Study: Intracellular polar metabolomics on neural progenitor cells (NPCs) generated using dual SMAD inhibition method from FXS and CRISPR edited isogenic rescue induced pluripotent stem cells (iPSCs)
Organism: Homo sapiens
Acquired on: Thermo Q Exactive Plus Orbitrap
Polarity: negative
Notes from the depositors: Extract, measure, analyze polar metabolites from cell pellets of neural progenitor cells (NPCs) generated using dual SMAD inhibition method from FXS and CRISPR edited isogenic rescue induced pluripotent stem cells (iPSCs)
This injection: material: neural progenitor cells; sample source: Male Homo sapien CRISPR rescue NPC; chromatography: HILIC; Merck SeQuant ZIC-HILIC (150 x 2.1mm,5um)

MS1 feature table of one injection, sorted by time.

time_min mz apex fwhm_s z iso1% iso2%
1.99 645.451 4.0e5 18 1 40 -
1.99 197.154 3.4e5 10 - - -
1.99 385.179 2.6e5 9 1 28 -
1.99 716.524 2.5e5 21 - - -
1.99 700.529 2.1e5 27 - - -
1.99 744.552 2.0e5 24 - - -
1.99 265.157 1.4e5 9 - - -
1.99 806.593 1.1e5 9 - - -
1.99 313.238 1.1e5 18 - - -
1.99 269.139 4.5e5 8 1 20 -
1.99 355.168 2.2e5 12 1 23 -
1.99 530.291 1.1e5 13 1 34 -
2.01 794.554 3.9e5 23 1 37 -
2.01 751.549 2.2e5 20 - - -
2.01 265.108 2.2e5 7 - - -
2.01 752.560 2.1e5 31 - - -
2.01 183.138 1.8e5 9 - - -
2.01 95.060 1.6e5 6 - - -
2.01 134.055 1.6e5 7 - - -
2.01 700.501 1.4e5 24 - - -
2.01 207.138 1.4e5 14 - - -
2.01 336.128 1.2e5 10 - - -
2.01 241.181 1.1e5 9 - - -
2.01 172.957 1.0e5 10 - - -
2.01 152.071 9.7e4 6 - - -
2.01 244.138 9.6e4 7 - - -
2.01 185.111 9.3e4 6 - - -
2.01 362.172 1.5e5 9 - - -
2.03 185.154 5.4e5 11 - - -
2.03 134.051 4.7e5 77 - - -
2.03 530.326 3.4e5 11 - - -
2.03 528.274 3.1e5 9 1 27 -
2.03 848.600 3.1e5 26 1 44 -
2.03 199.108 1.7e5 20 - - -
2.03 150.055 1.5e5 18 - - -
2.03 506.289 1.4e5 10 1 28 -
2.03 170.081 1.3e5 6 - - -
2.03 417.156 1.1e5 11 - - -
2.03 207.077 1.1e5 10 - - -
2.06 209.154 5.1e5 10 - - -
2.06 502.295 4.5e5 10 1 32 -
2.06 135.055 3.8e5 60 - - -
2.06 528.310 3.3e5 10 1 34 -
2.06 78.958 1.4e5 21 - - -
2.06 169.122 1.4e5 13 - - -
2.06 599.321 1.3e5 13 - - -
2.06 253.145 6.3e5 9 1 17 -
2.06 524.300 2.1e5 10 1 27 37
2.06 531.329 1.1e5 13 - - -
2.08 763.562 4.4e5 24 - - -
2.08 522.284 3.1e5 10 1 26 -
2.08 156.056 2.6e5 14 - - -
2.08 149.035 1.7e5 13 - - -
2.08 122.071 1.5e5 10 - - -
2.08 180.077 1.3e5 7 - - -
2.08 462.300 2.9e5 10 1 29 -
2.08 597.305 1.2e5 11 1 27 -
2.10 464.315 1.7e5 13 1 27 -
2.10 121.028 1.6e5 9 - - -
2.11 329.190 2.3e5 10 1 18 -
2.11 480.311 2.2e5 11 1 23 -
2.13 155.107 6.8e5 10 - - -
2.13 764.565 2.1e5 18 - - -
2.13 893.498 1.9e5 11 1 46 -
2.13 132.041 1.6e5 27 - - -
2.13 213.149 1.4e5 9 - - -
2.13 193.086 1.3e5 10 - - -
2.13 937.524 1.2e5 9 - - -
2.13 476.279 1.0e5 11 1 26 -
2.13 850.475 1.0e5 10 - - -
2.13 134.894 1.0e5 11 - - -
2.13 582.342 4.3e5 10 1 31 -
2.13 452.279 3.2e5 10 1 25 -
2.13 221.082 2.8e5 9 - - -
2.15 111.019 9.9e5 165 - - -
2.15 805.445 2.8e5 11 1 40 -
2.15 436.283 2.7e5 10 1 24 -
2.15 717.392 2.6e5 10 - - -
2.15 435.252 2.4e5 10 1 23 -
2.15 191.057 2.0e5 17 - - -
2.15 147.030 1.9e5 6 - - -
2.15 72.992 1.4e5 26 - - -
2.15 142.040 1.3e5 7 - - -
2.15 218.104 9.6e4 11 - - -
2.16 616.472 3.6e5 20 1 37 -
2.16 223.110 1.2e5 10 - - -
2.16 584.358 1.1e5 11 1 26 -
2.17 177.091 9.3e5 9 1 12 -
2.17 149.046 4.8e5 18 - - -
2.17 76.003 3.8e5 6 - - -
2.17 158.046 3.5e5 7 - - -
2.17 849.472 3.2e5 10 - - -
2.17 94.003 3.0e5 9 - - -
2.17 761.419 2.8e5 10 1 41 -
2.17 152.045 2.4e5 14 - - -
2.17 146.054 2.1e5 7 - - -
2.17 155.070 1.9e5 10 - - -
2.17 132.019 1.8e5 18 - - -
2.17 158.035 1.8e5 6 - - -
2.17 178.061 1.7e5 17 - - -
